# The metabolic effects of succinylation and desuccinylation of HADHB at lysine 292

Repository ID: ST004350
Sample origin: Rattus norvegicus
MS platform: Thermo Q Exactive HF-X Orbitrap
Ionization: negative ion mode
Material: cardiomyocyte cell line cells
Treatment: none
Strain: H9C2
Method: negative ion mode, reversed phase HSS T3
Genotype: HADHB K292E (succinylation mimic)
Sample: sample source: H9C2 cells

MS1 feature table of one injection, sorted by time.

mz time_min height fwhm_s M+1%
146.0241 5.13 3.6e5 10 -
326.1418 5.14 9.9e5 11 -
265.1074 5.14 8.2e5 5 -
158.0810 5.14 7.4e5 30 -
301.0694 5.14 5.9e5 11 -
255.8217 5.14 5.3e5 32 -
131.0897 5.14 4.6e5 33 -
184.0610 5.14 4.4e5 14 -
159.8929 5.14 3.6e5 26 -
357.0603 5.15 3.6e6 4 -
149.0597 5.15 3.0e6 7 -
191.0553 5.15 5.5e5 35 -
153.0910 5.15 4.5e5 38 -
362.1613 5.16 2.1e6 4 -
514.2808 5.16 6.0e5 5 -
702.2466 5.16 5.4e5 6 -
147.0445 5.16 3.5e5 5 -
340.1531 5.18 4.1e6 5 -
324.1776 5.18 3.7e6 5 21
225.1486 5.18 3.1e6 4 -
300.1352 5.18 2.7e6 4 -
264.1575 5.18 2.6e6 5 -
362.1342 5.18 1.1e6 3 -
243.1575 5.18 8.7e5 6 -
335.1764 5.18 7.3e5 5 -
342.1002 5.18 6.6e5 4 -
273.4743 5.18 6.5e5 29 -
91.0274 5.18 4.4e5 11 -
126.0653 5.18 4.2e5 8 -
240.0598 5.18 3.6e5 16 -
305.1711 5.19 8.2e5 4 -
302.1319 5.19 6.2e5 5 -
358.1160 5.19 5.0e5 3 -
109.0285 5.19 4.8e5 57 -
746.5079 5.19 4.2e5 12 -
257.1756 5.19 3.9e5 11 -
85.0033 5.19 3.7e5 15 -
283.1547 5.20 9.6e5 6 -
247.0972 5.20 8.7e5 8 -
314.1968 5.20 5.4e5 5 -
125.0346 5.20 3.6e5 9 -
201.1481 5.22 1.7e6 5 -
818.5854 5.22 1.4e6 7 -
155.0338 5.22 4.4e5 14 -
271.1182 5.23 8.7e5 9 -
186.1209 5.23 6.4e5 18 -
590.1999 5.23 6.1e5 12 -
186.1127 5.23 5.0e5 15 -
401.0861 5.24 1.4e6 5 -
297.2424 5.24 7.8e5 97 -
600.3181 5.24 7.6e5 10 -
192.9575 5.24 7.1e5 39 -
207.1023 5.24 6.3e5 17 -
309.1012 5.24 5.8e5 20 -
316.9776 5.24 4.8e5 19 -
96.9759 5.24 4.4e5 13 -
252.0731 5.24 3.9e5 11 -
242.0791 5.24 3.5e5 6 -
100.0031 5.24 3.5e5 8 -
227.1286 5.25 2.3e6 7 16
450.1717 5.25 1.3e6 4 -
208.9301 5.25 6.7e5 62 -
183.1383 5.25 4.3e5 13 -
94.0287 5.25 3.8e5 51 -
558.2287 5.27 2.7e6 4 28
224.0282 5.27 1.6e6 5 -
329.2326 5.27 1.4e6 7 -
255.0550 5.27 1.2e6 4 -
225.0250 5.27 1.2e6 4 -
219.0657 5.27 7.6e5 5 -
716.2678 5.27 6.1e5 5 -
212.9099 5.27 5.1e5 72 -
235.9785 5.27 5.0e5 39 -
323.0272 5.27 3.6e5 20 -
236.9698 5.28 2.0e6 83 -
292.1593 5.28 1.5e6 3 -
165.0546 5.28 1.2e6 6 -
241.1078 5.28 1.0e6 5 -
83.0352 5.28 4.6e5 31 -
329.0692 5.28 4.5e5 9 -
166.0864 5.28 4.4e5 4 -
145.0607 5.28 3.6e5 8 -
579.0244 5.28 3.5e5 7 -
267.1604 5.29 1.8e6 5 -
237.1123 5.29 4.8e5 8 -
174.8862 5.29 4.4e5 27 -
198.9310 5.29 3.7e5 14 -
290.1963 5.30 2.5e6 4 -
155.0009 5.30 2.4e6 107 -
231.0636 5.30 2.3e6 4 -
171.9794 5.30 1.6e6 4 -
338.1786 5.30 7.5e5 10 -
600.3259 5.30 6.4e5 4 -
244.1007 5.30 5.0e5 11 -
180.0581 5.30 3.6e5 11 -
140.0107 5.30 3.5e5 7 -
307.1124 5.30 3.4e5 3 -
197.8076 5.31 2.2e6 47 -
195.8101 5.31 1.9e6 65 -
199.8044 5.31 1.0e6 48 45
301.0049 5.31 1.0e6 5 -
124.0394 5.31 8.3e5 77 -
267.1227 5.31 5.4e5 41 -
207.0655 5.31 4.5e5 6 -
766.5202 5.31 4.0e5 4 -
526.2229 5.34 3.6e6 4 24
245.0789 5.34 1.2e6 5 -
251.0945 5.34 1.2e6 11 -
265.1079 5.34 1.0e6 6 -
159.0445 5.34 8.3e5 3 -
127.1119 5.34 6.6e5 11 -
459.2417 5.34 4.8e5 6 -
443.1693 5.34 4.7e5 3 -
131.0898 5.34 4.6e5 38 -
85.0032 5.34 3.9e5 14 -
426.1590 5.34 3.4e5 8 -
290.1396 5.35 4.4e6 5 20
821.3951 5.35 3.7e6 6 33
168.0295 5.35 6.5e5 18 -
378.9927 5.35 5.7e5 13 -
171.9458 5.35 4.7e5 41 -
126.9038 5.35 4.7e5 18 -
273.1277 5.35 4.5e5 7 -
119.0853 5.35 4.0e5 4 -
193.0860 5.35 3.8e5 3 -
207.1386 5.37 1.9e6 5 -
94.9241 5.37 1.8e6 44 -
522.1958 5.37 1.7e6 4 -
239.1286 5.37 1.4e6 15 -
423.2650 5.37 9.9e5 8 -
110.8980 5.37 4.0e5 8 -
271.1546 5.37 3.9e5 13 -
417.3211 5.37 3.4e5 29 -
244.1364 5.38 2.5e6 7 -
209.0843 5.38 1.2e6 11 -
179.0699 5.38 1.1e6 5 -
261.1133 5.38 1.0e6 8 -
233.1173 5.38 7.7e5 5 -
245.1397 5.38 7.3e5 8 -
218.9614 5.38 6.9e5 6 -
488.2440 5.38 5.4e5 9 -
220.9593 5.38 5.2e5 4 -
257.1757 5.38 3.9e5 7 -
254.1760 5.39 1.9e6 4 -
235.1443 5.39 1.4e6 9 -
304.1548 5.39 1.2e6 4 -
189.1127 5.39 6.1e5 3 -
257.1395 5.39 6.1e5 11 -
195.1382 5.39 4.9e5 14 -
255.0664 5.39 4.6e5 4 -
842.5935 5.39 3.5e5 12 -
556.2158 5.40 3.4e6 5 30
298.9935 5.40 2.7e6 4 -
338.0474 5.40 2.5e6 5 -
272.0885 5.40 1.3e6 4 -
177.9121 5.40 6.0e5 50 -
123.0078 5.40 6.0e5 53 -
794.5482 5.40 5.0e5 7 -
373.1269 5.40 4.5e5 4 -
173.0449 5.40 4.0e5 17 -
169.1224 5.40 3.8e5 14 -
277.1447 5.42 7.5e5 7 -
179.1073 5.42 7.2e5 4 -
215.1979 5.42 4.3e5 38 -
156.0659 5.42 4.1e5 38 -
126.0297 5.42 4.0e5 16 -
96.9209 5.42 3.8e5 8 -
269.1402 5.43 1.6e6 6 -
163.1116 5.43 5.6e5 8 -
160.9351 5.43 3.6e5 13 -
285.1265 5.44 2.0e6 10 18
431.2277 5.44 8.3e5 5 -
103.0025 5.44 4.4e5 34 -
739.5394 5.44 4.1e5 7 -
186.1209 5.44 4.1e5 6 -
135.0804 5.45 2.4e6 5 -
151.0044 5.45 4.6e5 14 -
138.1337 5.45 4.5e5 24 -
508.2679 5.45 3.6e5 16 -
159.8929 5.45 3.5e5 19 -
443.1699 5.47 1.1e6 3 -
234.1120 5.47 1.0e6 4 -
469.2609 5.47 6.2e5 3 -
297.1705 5.47 4.0e5 20 -
471.3252 5.48 2.6e6 4 40
493.3091 5.48 1.7e6 4 46
209.1181 5.48 1.3e6 17 -
600.3259 5.48 1.0e6 10 -
510.2860 5.48 9.9e5 5 -
478.2942 5.48 8.2e5 28 -
324.2178 5.48 8.2e5 8 -
345.0465 5.48 7.6e5 15 -
102.8251 5.48 4.9e5 3 -
435.2497 5.48 4.1e5 10 -
185.0448 5.48 3.5e5 5 -
590.2005 5.49 1.7e6 4 -
143.0488 5.49 1.4e6 4 -
180.0295 5.49 6.2e5 8 -
766.5316 5.49 5.9e5 14 -
257.8187 5.49 4.6e5 20 -
184.0609 5.49 4.4e5 26 -
263.1285 5.50 4.1e6 5 -
173.1171 5.50 3.9e6 7 12
299.0251 5.50 1.6e6 16 -
271.1542 5.50 4.8e5 22 -
108.9009 5.50 3.9e5 23 -
799.5365 5.50 3.6e5 7 -
165.0911 5.51 1.2e6 7 -
102.0186 5.51 8.5e5 101 -
776.5740 5.51 4.6e5 10 -
167.1067 5.51 4.1e5 5 -
155.1066 5.53 2.3e6 4 -
352.2260 5.53 8.6e5 4 -
273.4743 5.53 5.3e5 6 -
256.1912 5.54 4.0e6 4 18
291.1231 5.54 3.3e6 5 15
301.1646 5.54 8.1e5 7 -
716.2683 5.54 7.3e5 5 -
598.3098 5.54 6.6e5 16 -
489.2129 5.54 6.5e5 10 -
119.0381 5.54 6.4e5 14 -
687.5480 5.54 5.9e5 9 -
289.0093 5.54 5.5e5 11 -
209.0665 5.54 5.3e5 14 -
474.6883 5.54 4.4e5 12 -
238.9680 5.54 3.4e5 22 -
217.1226 5.55 4.6e6 4 15
166.0504 5.55 3.8e6 5 -
125.0233 5.55 1.8e6 12 -
297.0885 5.55 1.3e6 4 -
588.1882 5.55 9.6e5 4 -
343.1145 5.55 7.1e5 5 -
300.0262 5.55 5.7e5 10 -
216.8532 5.55 5.3e5 37 -
181.0857 5.55 4.2e5 17 -
141.0910 5.57 4.2e6 7 12
325.1658 5.57 2.5e6 4 -
191.1064 5.57 2.0e6 4 -
207.0655 5.57 1.2e6 4 -
308.1984 5.57 1.0e6 4 -
335.2229 5.57 6.6e5 4 -
482.1464 5.57 5.7e5 4 -
323.1492 5.57 5.3e5 10 -
193.1231 5.57 4.0e5 7 -
101.0194 5.57 3.8e5 13 -
231.9781 5.57 3.7e5 18 -
133.0647 5.57 3.5e5 5 -
188.1365 5.57 3.4e5 5 -
303.0843 5.58 4.8e5 9 -
110.0237 5.58 4.1e5 20 -
247.1336 5.58 3.7e5 4 -
84.9896 5.58 3.6e5 8 -
351.0339 5.59 1.1e6 4 -
327.2159 5.59 1.1e6 7 -
250.1441 5.59 1.0e6 96 -
206.1168 5.59 9.4e5 4 -
265.1071 5.59 8.8e5 4 -
822.4048 5.59 4.1e5 11 -
330.1342 5.59 4.1e5 25 -
97.0648 5.59 3.9e5 14 -
205.0864 5.59 3.8e5 8 -
179.0699 5.60 1.3e6 7 -
520.2672 5.60 5.8e5 44 -
671.3692 5.60 5.2e5 7 -
235.0974 5.60 3.9e5 9 -
283.2442 5.60 3.7e5 10 -
135.0492 5.60 3.7e5 16 -
764.6101 5.60 3.6e5 14 -
136.0393 5.60 3.5e5 4 -
215.1644 5.62 2.2e6 6 -
197.0603 5.62 1.3e6 4 -
264.1321 5.62 6.1e5 5 -
776.5624 5.62 5.3e5 4 -
767.5350 5.62 4.5e5 6 -
271.1912 5.62 3.9e5 13 -
154.8678 5.62 3.6e5 28 -
305.0824 5.63 1.1e6 6 -
143.9901 5.63 3.6e5 6 -
237.1130 5.64 4.5e6 4 14
287.2225 5.64 9.9e5 14 -
231.1021 5.64 6.5e5 6 -
654.7643 5.64 5.9e5 4 62
237.1483 5.65 3.1e6 5 -
125.0961 5.65 1.7e6 4 -
221.1178 5.65 1.6e6 5 -
373.0440 5.65 1.5e6 7 31
279.1240 5.65 8.6e5 7 -
501.2801 5.65 8.1e5 33 -
273.1518 5.65 6.5e5 3 -
297.1323 5.65 5.1e5 3 -
100.0029 5.65 3.9e5 26 -
203.0728 5.65 3.6e5 4 -
314.1615 5.66 1.7e6 4 20
370.0189 5.66 1.2e6 3 -
588.1894 5.66 9.1e5 5 -
471.2588 5.66 6.8e5 4 -
251.1136 5.66 6.0e5 11 -
162.8926 5.66 5.8e5 72 -
427.0284 5.66 5.1e5 16 -
236.1404 5.66 4.8e5 5 -
293.1397 5.66 4.4e5 5 -
227.1643 5.66 3.9e5 18 -
116.9379 5.68 8.0e5 5 -
191.0706 5.68 4.8e5 6 -
795.5469 5.68 4.8e5 7 -
297.4432 5.68 4.6e5 6 -
103.0024 5.68 4.5e5 20 -
275.2222 5.68 3.8e5 7 -
170.0448 5.68 3.5e5 24 -
144.0444 5.68 3.5e5 12 -
217.1225 5.69 5.0e6 5 -
187.1335 5.69 3.8e6 5 -
185.1542 5.69 1.8e6 8 -
167.1066 5.69 5.5e5 5 -
213.1854 5.69 5.0e5 74 -
109.0396 5.69 4.4e5 11 -
186.1209 5.69 4.0e5 10 -
299.1856 5.69 3.6e5 14 -
232.1340 5.70 1.3e6 4 -
311.1858 5.70 7.4e5 8 -
283.1547 5.70 6.6e5 7 -
568.2652 5.70 6.4e5 44 -
219.1048 5.70 5.4e5 14 -
799.5364 5.70 5.0e5 14 -
112.0391 5.70 4.8e5 13 -
489.2129 5.70 4.8e5 5 -
452.2766 5.70 3.7e5 9 -
351.0340 5.72 4.8e6 4 25
401.3011 5.72 2.7e6 4 26
281.1398 5.72 1.1e6 6 -
348.2754 5.72 4.8e5 9 -
257.1757 5.72 3.6e5 12 -
717.5248 5.72 3.4e5 11 -
211.0351 5.73 3.3e6 5 -
87.0439 5.73 3.0e6 5 -
180.1020 5.73 1.2e6 5 -
146.0363 5.73 7.0e5 5 -
498.2882 5.73 6.2e5 13 -
747.5710 5.73 5.7e5 29 -
234.1578 5.73 5.1e5 35 -
445.1842 5.73 5.0e5 4 -
140.0106 5.73 4.1e5 23 -
231.9786 5.73 3.5e5 5 -
156.0293 5.73 3.4e5 10 -
177.0914 5.74 2.9e6 5 -
207.1388 5.74 2.0e6 5 -
235.1338 5.74 1.4e6 14 -
508.3417 5.74 7.0e5 17 -
268.1922 5.74 6.0e5 5 -
285.1705 5.74 5.7e5 5 -
214.1533 5.74 5.4e5 4 -
736.5153 5.74 4.7e5 6 -
133.0647 5.74 3.8e5 5 -
83.0351 5.74 3.8e5 7 -
171.0931 5.74 3.7e5 8 -
167.0530 5.74 3.4e5 4 -
315.1797 5.75 4.3e6 5 15
153.0910 5.75 2.5e6 5 -
304.2117 5.75 2.1e6 12 17
269.1211 5.75 1.4e6 7 -
544.2655 5.75 6.4e5 29 -
772.5243 5.75 6.0e5 19 -
796.5475 5.75 5.1e5 4 -
195.1382 5.75 5.0e5 6 -
494.2520 5.75 4.9e5 35 -
462.2990 5.75 4.7e5 11 -
127.0503 5.75 4.5e5 11 -
302.1237 5.75 4.1e5 11 -
265.1440 5.77 3.6e6 5 16
211.1333 5.77 2.0e6 24 -
259.1370 5.77 2.0e6 4 -
286.2016 5.77 1.7e6 8 -
226.1802 5.77 1.0e6 10 -
262.1573 5.77 9.8e5 8 -
751.5472 5.77 8.0e5 14 -
764.5987 5.77 6.7e5 6 -
280.1681 5.77 6.4e5 17 -
175.0757 5.77 4.3e5 3 -
620.2877 5.77 3.7e5 6 -
193.0859 5.78 4.3e6 5 -
153.1276 5.78 3.6e6 5 -
227.1287 5.78 2.3e6 11 -
201.9562 5.78 1.5e6 37 -
379.2337 5.78 1.4e6 3 -
179.1072 5.78 1.2e6 4 -
742.5388 5.78 9.2e5 18 -
329.2324 5.78 8.5e5 12 -
183.1383 5.78 7.9e5 6 -
248.0798 5.78 6.9e5 12 -
716.5251 5.78 6.6e5 15 -
765.5529 5.78 5.6e5 8 -
700.5316 5.78 5.0e5 12 -
497.2732 5.78 4.9e5 13 -
356.2631 5.79 9.7e5 28 -
436.2840 5.79 7.1e5 26 -
209.1073 5.79 5.3e5 5 -
622.3076 5.79 3.5e5 6 -
229.1806 5.79 3.4e5 3 -
163.0390 5.80 8.3e5 5 -
201.1486 5.80 7.2e5 5 -
